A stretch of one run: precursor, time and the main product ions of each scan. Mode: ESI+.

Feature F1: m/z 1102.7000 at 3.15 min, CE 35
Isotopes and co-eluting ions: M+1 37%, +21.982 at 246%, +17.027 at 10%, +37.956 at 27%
666.2653 100
665.2300 74
1044.2612 34
648.3024 30
1084.4626 25
647.2746 23
486.4043 12
892.6051 10
485.5172 9
989.4027 9
608.2914 8
487.2323 8
893.4304 6
339.3113 6
633.3777 6
632.2594 6
607.2135 6
536.5902 5
746.4347 5
860.6385 5
971.5861 4
537.4137 4

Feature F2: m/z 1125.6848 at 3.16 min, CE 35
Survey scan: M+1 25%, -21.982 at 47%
1067.6416 100
1066.9893 52
1107.6044 35
996.5895 9
1068.6418 7
1039.6207 7
1097.5588 6
865.4558 4
995.6490 3
1106.6479 3
900.5691 3
1065.6064 2
864.5039 2
968.5497 2
950.6843 2
1063.5598 2
1108.6923 2
899.6676 2
1023.6501 2
882.2557 2
1038.6639 1
857.5814 1

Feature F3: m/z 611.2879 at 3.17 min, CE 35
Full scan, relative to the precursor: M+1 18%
449.1931 100
398.2191 77
448.2278 40
397.2172 36
578.2076 26
450.1859 18
399.2469 14
195.1028 14
437.1781 11
366.2559 11
369.1917 9
196.1582 8
436.1605 7
236.1545 6
579.2883 6
365.2769 5
593.2651 5
368.2284 5
367.2007 3
237.2518 3
592.2221 3
174.1418 3

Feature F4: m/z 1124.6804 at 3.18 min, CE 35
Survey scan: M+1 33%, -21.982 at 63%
1066.5480 100
1065.5166 99
1106.6055 26
1105.6135 25
994.5381 9
995.5737 7
1038.5947 7
1037.5680 5
863.3945 4
1067.5565 4
1096.7008 4
864.4626 4
1095.5712 3
898.5123 3
948.6271 2
949.6654 2
899.5470 2
1062.5854 2
1061.6503 2
881.5057 1
768.3371 1
911.4586 1

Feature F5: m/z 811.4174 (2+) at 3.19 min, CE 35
736.5539 100
680.0308 68
1164.5006 24
666.0931 18
737.5496 16
722.3469 12
723.0558 12
788.0364 11
680.9872 11
1165.4910 11
1221.4868 11
1065.4049 10
793.4462 8
1222.5450 8
1066.4021 7
1166.4956 6
727.6627 6
994.3350 4
728.5080 4
308.1906 4
789.1935 3
792.7541 3

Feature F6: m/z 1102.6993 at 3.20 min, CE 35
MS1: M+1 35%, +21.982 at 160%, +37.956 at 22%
666.3662 100
665.3323 65
1084.6005 47
648.2349 39
1044.3809 25
486.3025 23
485.4011 18
647.2147 15
893.3264 11
487.1779 11
607.2080 10
339.3378 10
664.7174 7
608.2170 7
1074.2601 5
1043.6506 5
391.1872 5
989.4104 5
892.0388 5
504.2687 4
505.2934 4
834.4707 4

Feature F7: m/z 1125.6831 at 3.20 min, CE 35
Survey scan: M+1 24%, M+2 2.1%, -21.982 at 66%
1067.5897 100
1107.5880 29
1066.7317 26
1039.6605 6
996.6575 6
1097.6682 5
1068.4709 4
1106.8267 3
865.4098 3
995.6360 2
900.5714 2
1063.4712 2
1065.6302 2
950.5833 2
1108.6609 2
864.4969 1
1039.0320 1
899.6892 1
769.5013 1
863.5543 1

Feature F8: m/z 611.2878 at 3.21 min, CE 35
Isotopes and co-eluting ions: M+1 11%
449.2170 100
398.2095 81
448.2343 43
397.1984 36
578.2247 25
450.1964 16
195.1031 15
399.2838 13
437.1419 13
366.2460 12
369.2119 8
196.1517 7
365.2239 7
236.1626 7
579.3533 5
368.2280 5
436.1711 5
237.2234 4
593.2288 4
367.1835 3
435.1868 3
174.1072 3

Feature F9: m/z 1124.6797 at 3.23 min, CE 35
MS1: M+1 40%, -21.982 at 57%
1066.5454 100
1065.5714 80
1106.6162 26
1105.5920 18
995.5657 8
994.5457 7
1038.5773 6
1037.5073 5
1067.5656 5
863.5319 3
1096.5828 3
864.5770 3
1095.5814 3
898.4803 2
899.5248 2
949.6765 2
1062.6721 2
948.6167 2
1061.5593 2
1107.6118 1
881.4656 1
912.4460 1

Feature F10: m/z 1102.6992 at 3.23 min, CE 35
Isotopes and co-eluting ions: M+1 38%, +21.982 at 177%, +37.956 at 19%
666.3618 100
665.2369 98
1084.5421 52
648.2153 27
486.3225 21
647.1826 21
1044.2936 19
892.3345 14
485.2791 13
608.4758 10
893.3427 8
339.2169 8
989.4446 7
340.3633 7
835.2405 7
971.6823 5
607.6449 5
599.0004 4
514.1851 4
746.3459 4
778.2097 4
874.7501 4

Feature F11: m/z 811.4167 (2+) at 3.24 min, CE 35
736.5344 100
680.0637 71
666.0943 23
737.3957 21
1164.4766 20
1165.4624 15
788.0546 15
723.0518 12
1065.4009 10
1221.4478 9
1222.4482 9
680.8688 9
722.3391 8
793.0957 8
1066.3750 7
727.6138 6
788.8793 6
1166.4169 5
994.4088 5
794.0217 5
666.9084 4
728.4691 3

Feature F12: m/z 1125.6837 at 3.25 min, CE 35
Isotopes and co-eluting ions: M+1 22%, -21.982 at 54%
1067.6265 100
1066.7609 46
1107.6489 28
1106.7983 10
996.5376 9
1039.5491 8
1068.6692 6
1065.5322 3
1097.7751 3
864.1415 3
1038.6145 2
995.5446 2
1108.6794 2
1063.6458 2
865.6824 2
865.0154 1
899.5250 1
950.6819 1
1096.8865 1
1040.6642 1
949.6514 1
882.5883 1

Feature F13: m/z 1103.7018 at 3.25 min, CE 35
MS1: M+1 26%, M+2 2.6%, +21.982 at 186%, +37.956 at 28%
667.1366 100
666.3376 98
665.3405 43
1085.4065 39
647.6385 21
893.6096 21
486.2747 16
649.3896 16
1045.5789 14
1044.8601 13
339.2877 12
835.2329 11
487.3888 10
747.3964 9
608.2397 9
392.4334 8
818.6168 8
634.0948 8
894.5500 7
990.1774 7
875.4862 6
1016.8551 6

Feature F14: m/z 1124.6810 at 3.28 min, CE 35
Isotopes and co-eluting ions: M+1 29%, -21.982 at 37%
1065.5081 100
1066.5502 98
1106.6273 25
1105.6166 25
994.5459 11
995.5557 7
1037.6172 7
1038.5994 6
1067.5376 4
863.3975 4
864.3950 4
1096.6354 3
898.4336 3
1095.5413 3
948.5775 3
899.5278 2
949.5657 2
1062.6121 2
1061.5891 2
785.3326 2
881.3988 1
1107.5306 1

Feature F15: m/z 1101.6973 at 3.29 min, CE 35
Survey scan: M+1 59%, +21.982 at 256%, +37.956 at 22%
665.1641 100
1083.4547 29
647.3105 27
1043.3508 18
485.3287 17
607.1331 11
892.1093 7
339.2006 7
891.2950 6
486.2490 5
391.1979 5
619.2303 5
504.2213 4
988.3699 4
745.1447 3
859.2577 3
598.3353 3
970.4983 3
632.3182 2
514.3156 2
875.2148 2
518.3930 2

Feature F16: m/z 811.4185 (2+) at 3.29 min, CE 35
680.0842 100
737.0011 89
736.2995 65
1164.4907 24
1165.4766 23
666.5137 21
723.0004 19
788.5257 18
680.9470 18
665.8029 16
1221.4857 16
722.3730 14
1222.5488 13
1065.4102 11
787.8011 11
793.0380 10
793.9443 9
1066.4043 9
727.7199 9
994.3764 7
1166.4888 6
995.4812 6

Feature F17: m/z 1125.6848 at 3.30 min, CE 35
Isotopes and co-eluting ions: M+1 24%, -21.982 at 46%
1067.5981 100
1066.7299 74
1107.6139 32
1106.5842 16
1065.9563 15
996.5378 11
995.5635 8
1039.5686 8
1068.6063 6
1097.6681 4
1038.4790 4
1063.6163 3
864.4852 3
865.4879 3
1096.5486 2
949.5726 2
950.6185 2
1108.5923 2
1062.6447 2
1079.6343 2
769.4426 2
820.4534 1

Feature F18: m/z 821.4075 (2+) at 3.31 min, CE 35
682.4532 100
668.6868 79
733.5483 73
804.1873 72
1226.4907 68
1227.6244 55
478.3303 39
1169.3994 38
1246.4293 34
1134.3870 33
790.8864 30
583.3206 29
676.7501 28
798.9481 28
648.2708 28
1133.2821 27
701.9942 27
1186.5167 26
690.9656 25
1170.4451 24
693.3511 24
396.2269 23

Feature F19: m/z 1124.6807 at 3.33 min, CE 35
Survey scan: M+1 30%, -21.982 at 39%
1066.5571 100
1065.5754 59
1106.5919 26
1105.5760 14
995.5614 9
994.5730 6
1038.5623 6
1067.5715 4
864.4160 4
1037.5776 4
1096.5574 3
863.4828 3
899.6270 2
1095.5570 2
949.5570 2
1062.5533 2
898.6442 2
1107.5955 2
948.5677 1
882.5750 1
966.5022 1
967.5656 1

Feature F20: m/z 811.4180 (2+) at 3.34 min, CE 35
736.5684 100
679.7713 44
680.4742 39
666.0312 21
1164.4534 20
737.4050 17
1165.5060 15
788.0743 15
1221.4991 11
1065.4189 11
722.3385 10
722.9503 9
1222.4930 8
727.6387 8
666.9262 7
793.5606 6
1066.4476 6
1166.5028 5
994.3548 5
788.9902 5
308.2166 4
1223.5093 3

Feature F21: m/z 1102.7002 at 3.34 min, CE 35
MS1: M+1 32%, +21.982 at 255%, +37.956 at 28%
666.2803 100
665.2216 58
1084.6345 30
1044.3204 27
648.1862 24
486.2268 16
647.1569 11
608.3429 9
339.2851 9
989.3160 7
607.4213 6
487.0482 5
891.9663 5
860.3229 5
485.2241 5
504.2675 5
893.4703 5
536.2608 5
713.2147 5
745.4919 4
746.3993 4
874.6016 4

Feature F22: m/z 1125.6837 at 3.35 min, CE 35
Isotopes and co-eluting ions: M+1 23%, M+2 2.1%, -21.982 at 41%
1067.6129 100
1066.7554 51
1107.6256 24
1106.7786 11
996.6084 10
1068.5891 6
1039.5052 6
995.4760 5
865.3911 4
1097.6359 3
1038.4166 3
900.4520 3
1065.6151 2
949.6432 2
864.5299 2
1108.7430 2
1063.5367 2
950.5165 1
968.6472 1
913.5938 1
769.4207 1
1096.6521 1

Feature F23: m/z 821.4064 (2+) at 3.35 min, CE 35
682.2951 100
1226.3812 90
668.4136 82
1246.5214 77
1169.5480 58
804.4915 55
803.7949 54
1133.5375 53
1227.4137 50
733.6163 49
1170.5109 47
677.2158 40
799.5174 36
738.9935 35
478.2266 35
1247.6200 35
962.3839 34
1142.3713 34
648.4698 32
724.6319 31
1071.5562 30
1059.3809 28

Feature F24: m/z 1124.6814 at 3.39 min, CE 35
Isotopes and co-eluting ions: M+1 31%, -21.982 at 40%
1066.5656 100
1065.5640 62
1106.5490 26
1105.5398 13
995.6174 8
1038.6094 7
994.5405 6
1067.5573 6
1037.5940 3
1096.6200 3
864.5121 3
949.6500 2
863.5751 2
1062.6244 2
1095.5979 2
1107.5325 2
1061.6342 1
948.5906 1
898.4709 1
899.6163 1
967.5870 1
768.4444 1

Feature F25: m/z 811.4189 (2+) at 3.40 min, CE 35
736.5438 100
680.4944 45
679.7347 41
737.4365 26
666.0869 24
1164.4460 20
722.6095 18
788.1086 18
1165.5061 13
1221.5112 12
793.0604 10
1065.3202 10
1222.4524 9
1066.3678 8
994.3677 6
1166.5399 5
794.0508 5
727.5944 4
666.9350 4
723.5330 4
728.4076 4
995.4876 3

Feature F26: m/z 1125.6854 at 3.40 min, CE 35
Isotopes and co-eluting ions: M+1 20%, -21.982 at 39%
1067.5803 100
1066.6807 37
1107.6290 24
996.5825 9
1039.5433 7
1068.6226 7
1106.7085 6
1097.5470 4
865.5143 3
995.6562 3
1108.6282 3
950.5905 2
1038.5010 2
1065.4688 2
864.4963 2
768.5057 2
769.4198 1
899.6469 1
1063.6631 1
900.6068 1
978.5803 1
968.4249 1

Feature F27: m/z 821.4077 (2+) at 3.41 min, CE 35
682.4274 100
1133.3828 88
804.4780 87
1226.4397 78
733.4841 57
1246.4535 55
1169.4208 54
803.6998 53
583.3771 52
1070.4551 48
738.9072 46
668.9164 44
660.0153 39
673.5375 38
1227.4517 36
648.3319 36
962.5142 34
668.2873 33
799.1494 33
677.4814 32
1059.1327 31
1170.3290 29

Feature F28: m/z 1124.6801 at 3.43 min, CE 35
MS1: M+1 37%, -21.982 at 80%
1066.5518 100
1065.5442 59
1106.6016 26
1105.5819 14
995.5251 8
1038.6162 5
994.5374 5
1067.5280 4
864.4320 4
1037.7473 4
1096.5690 3
863.4180 3
949.5247 2
1095.6189 2
898.3314 2
1107.6179 2
1062.6121 1
899.4827 1
948.5745 1

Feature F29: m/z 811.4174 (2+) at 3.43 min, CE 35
736.6806 100
680.0919 71
722.6288 23
737.4406 22
666.1623 20
1164.5295 18
1165.5210 18
788.6198 16
680.9649 13
1222.5463 11
793.2421 10
728.2075 9
1066.5562 8
1166.4447 8
1065.4619 7
1221.4763 7
787.6893 6
723.5549 5
666.9435 5
794.0608 5
995.4163 4
1223.5033 4

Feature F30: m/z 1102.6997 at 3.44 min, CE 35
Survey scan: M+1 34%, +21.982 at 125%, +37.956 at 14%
666.2056 100
665.2114 66
1084.5983 39
1044.1858 24
648.2131 22
486.2787 20
647.2323 16
893.0244 16
485.4005 16
608.3071 12
607.1503 10
1044.7861 10
834.2606 9
504.3442 9
339.1728 8
971.4498 7
989.3616 6
487.1702 5
357.0993 5
860.3494 5
373.2569 5
536.0084 5

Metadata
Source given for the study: Spinacia oleracea
Acquired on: LTQ-FT (Thermo Fisher Scientific)
Sample: organism: Spinacia oleracea; tissue: leaf; treatment: no film; cultivar: Wasesaradaakari
